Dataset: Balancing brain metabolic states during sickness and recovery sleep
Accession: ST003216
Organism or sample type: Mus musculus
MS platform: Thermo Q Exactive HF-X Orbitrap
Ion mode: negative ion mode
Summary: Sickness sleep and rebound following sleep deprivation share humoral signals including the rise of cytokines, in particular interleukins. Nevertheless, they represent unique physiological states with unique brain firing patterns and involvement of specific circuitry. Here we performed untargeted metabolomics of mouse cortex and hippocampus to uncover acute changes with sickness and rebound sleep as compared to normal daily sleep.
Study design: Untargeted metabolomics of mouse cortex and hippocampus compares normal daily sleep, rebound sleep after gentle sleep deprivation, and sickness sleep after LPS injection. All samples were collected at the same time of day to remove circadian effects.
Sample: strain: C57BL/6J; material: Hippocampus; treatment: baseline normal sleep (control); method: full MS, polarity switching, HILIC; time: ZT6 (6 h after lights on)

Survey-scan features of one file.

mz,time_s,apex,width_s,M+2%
174.9562,531,1.9e6,8,-
239.1396,531,3.1e5,19,-
93.0343,533,4.7e6,35,-
166.0538,533,2.3e6,41,-
653.1389,533,2.1e6,6,-
793.1710,533,5.2e5,8,-
106.0407,533,4.9e5,14,-
215.1143,533,3.4e5,9,-
87.0449,534,3.2e6,4,-
129.0190,534,3.0e6,20,-
146.0452,534,1.5e6,7,-
143.0458,534,7.1e5,4,-
108.0121,534,4.3e5,9,-
302.0988,534,4.2e5,8,-
498.1025,534,3.6e5,6,-
127.0509,535,4.4e6,6,-
89.0242,535,1.9e6,17,-
306.1165,535,1.5e6,10,-
306.0306,535,1.5e6,13,-
418.0682,535,9.3e5,7,-
99.0449,535,5.5e5,12,-
76.7706,535,4.3e5,11,-
306.0431,535,3.3e5,10,-
101.0605,536,4.1e6,20,-
147.0294,536,3.5e6,14,-
73.0293,536,2.9e6,20,-
80.9745,536,2.5e6,7,-
153.5321,536,2.1e6,6,-
431.0901,536,1.2e6,12,-
93.0343,537,4.4e6,31,-
121.0291,537,4.2e6,27,-
76.5199,537,3.6e6,8,-
76.5206,537,3.0e6,10,-
188.0559,537,2.5e6,3,-
288.0653,537,2.3e6,10,-
254.0777,537,1.7e6,10,-
228.0985,537,1.3e6,9,-
160.0070,537,1.0e6,9,-
210.0879,537,9.7e5,11,-
129.5404,537,7.9e5,9,-
177.0335,537,7.0e5,10,-
135.5404,537,6.9e5,10,-
197.0563,537,4.6e5,9,-
307.6411,537,4.0e5,11,-
304.5225,537,4.0e5,9,-
361.9954,537,3.8e5,13,-
408.0107,537,3.8e5,9,-
152.5491,537,3.2e5,9,-
613.1594,538,3.8e6,10,8
307.0738,538,3.5e6,10,-
87.0449,538,3.2e6,10,-
218.0664,538,9.8e5,9,-
969.1850,538,8.3e5,8,-
388.0576,538,6.9e5,8,-
260.0882,538,6.0e5,10,-
286.0594,538,4.0e5,14,-
153.0665,538,3.4e5,9,-
145.0923,538,3.4e5,7,-
74.0246,538,3.2e5,18,-
80.9745,539,2.7e6,9,-
134.0468,539,1.5e6,9,-
227.0435,539,5.3e5,8,-
306.0921,539,4.6e5,9,-
808.1704,539,3.7e5,8,-
116.9282,539,3.6e5,4,-
281.0444,539,3.5e5,11,-
185.0563,539,3.2e5,10,-
143.1075,540,3.3e6,21,-
101.0717,540,1.5e6,7,-
121.0404,540,1.2e6,12,-
291.1305,540,9.5e5,7,-
125.0353,540,8.9e5,8,-
109.0404,540,6.4e5,8,-
635.1414,540,5.8e5,10,-
126.0305,540,5.3e5,100,-
482.0396,540,4.4e5,11,-
167.0433,540,4.1e5,7,-
84.0452,540,3.4e5,4,-
107.0247,540,3.2e5,13,-
809.1543,541,3.9e5,6,-
145.5717,541,3.5e5,7,-
145.0481,543,2.0e6,8,-
328.0577,543,1.5e6,11,-
166.9933,543,1.3e6,141,-
174.8984,543,4.1e5,18,-
157.1229,544,4.4e6,21,-
138.0193,544,3.6e6,17,-
146.0322,544,3.5e6,6,-
131.0458,544,2.8e6,9,-
73.0293,544,2.8e6,11,-
146.0132,544,1.1e6,7,-
144.0664,544,8.4e5,9,-
487.1767,544,6.8e5,9,-
129.0320,544,3.4e5,16,-
174.9562,545,4.4e6,9,-
231.0616,545,1.2e6,10,-
263.0085,545,1.0e6,9,-
113.0353,545,4.8e5,8,-
107.0662,545,4.2e5,10,-
348.0340,545,3.6e5,7,-
170.0455,545,3.3e5,10,-
488.1611,546,3.7e6,8,-
293.0984,546,2.3e6,8,-
365.1344,546,9.2e5,9,-
250.0190,546,7.2e5,7,-
131.0006,546,6.2e5,10,-
100.0401,546,4.4e5,13,-
151.0558,546,3.7e5,11,-
351.0134,546,3.6e5,6,-
103.0528,546,3.2e5,10,-
87.0449,547,3.4e6,6,-
112.0513,547,3.1e6,30,-
315.0804,547,2.4e6,8,-
349.0179,547,1.3e6,7,-
145.5329,547,1.1e6,8,-
146.5607,547,1.1e6,8,-
245.9706,547,7.3e5,6,-
357.1330,547,6.6e5,9,-
116.9282,547,4.5e5,6,-
134.0488,547,4.5e5,9,-
331.0542,547,3.9e5,8,-
168.0274,548,7.5e5,10,-
172.9004,548,6.0e5,17,-
96.9693,549,3.4e6,25,-
261.0721,549,1.1e6,7,-
250.0092,549,8.2e5,8,-
102.0642,549,7.1e5,10,-
234.9229,549,3.8e5,10,-
327.9962,549,3.4e5,8,-
423.0900,550,3.5e6,6,-
158.9515,550,3.3e6,4,-
146.0606,550,3.0e6,3,-
329.1111,550,1.5e6,7,-
101.0241,550,1.4e6,54,-
204.0508,550,7.4e5,8,-
388.0577,550,5.6e5,7,-
411.0930,550,5.1e5,6,-
251.9730,550,4.7e5,4,-
321.1296,550,3.9e5,9,-
138.0192,551,3.6e6,17,-
87.0449,551,3.3e6,17,-
132.0298,551,1.9e6,3,-
89.0241,551,1.7e6,19,-
184.9380,551,7.3e5,8,-
236.9287,551,5.5e5,6,-
292.0618,551,5.0e5,9,-
264.0401,553,3.4e6,8,-
115.0033,553,1.4e6,4,-
346.0217,553,8.7e5,8,-
382.5497,553,6.0e5,9,-
254.6972,553,4.4e5,7,-
154.0270,553,3.3e5,7,-
121.0291,554,4.0e6,16,-
122.9849,554,1.8e6,9,-
82.9787,554,4.6e5,8,-
174.0206,555,3.9e6,4,-
112.0400,555,3.1e6,4,-
222.9229,555,2.9e6,10,-
152.0113,555,2.0e6,9,-
95.9615,555,1.6e6,8,-
428.0036,555,6.0e5,7,-
286.8941,555,5.9e5,8,-
80.9803,555,5.7e5,7,-
611.0696,555,3.1e5,4,-
157.1229,556,4.2e6,14,-
156.0297,556,3.4e6,4,-
104.0350,556,1.7e6,7,-
204.9122,556,1.1e6,8,-
439.0876,556,9.2e5,7,-
357.1058,556,7.1e5,10,-
168.0426,556,4.2e5,7,-
272.0534,556,3.3e5,3,-
174.0337,557,3.9e6,8,-
256.0221,557,3.8e6,9,-
160.0610,557,1.6e6,10,-
180.8993,557,1.2e6,4,-
479.0953,557,3.9e5,6,-
174.0554,558,1.1e6,9,-
296.0298,559,1.3e6,8,-
71.0135,559,7.2e5,7,-
397.1135,559,6.5e5,11,-
98.0244,559,6.4e5,57,-
86.9744,559,4.6e5,7,-
86.0245,559,4.6e5,12,-
152.9954,559,4.6e5,20,-
196.0223,559,3.4e5,14,-
425.1354,559,3.0e5,10,-
91.0218,560,4.5e6,8,-
86.5165,560,2.1e6,8,-
177.0478,560,1.4e6,10,-
133.0606,560,5.5e5,8,-
96.9928,560,4.7e5,13,-
343.0902,560,4.4e5,11,-
115.0226,560,3.9e5,9,-
238.9287,560,3.4e5,11,-
389.0959,562,2.1e6,8,-
429.1032,562,9.6e5,7,-
140.0114,562,8.3e5,9,-
532.1536,562,6.8e5,9,-
84.0452,562,5.9e5,8,-
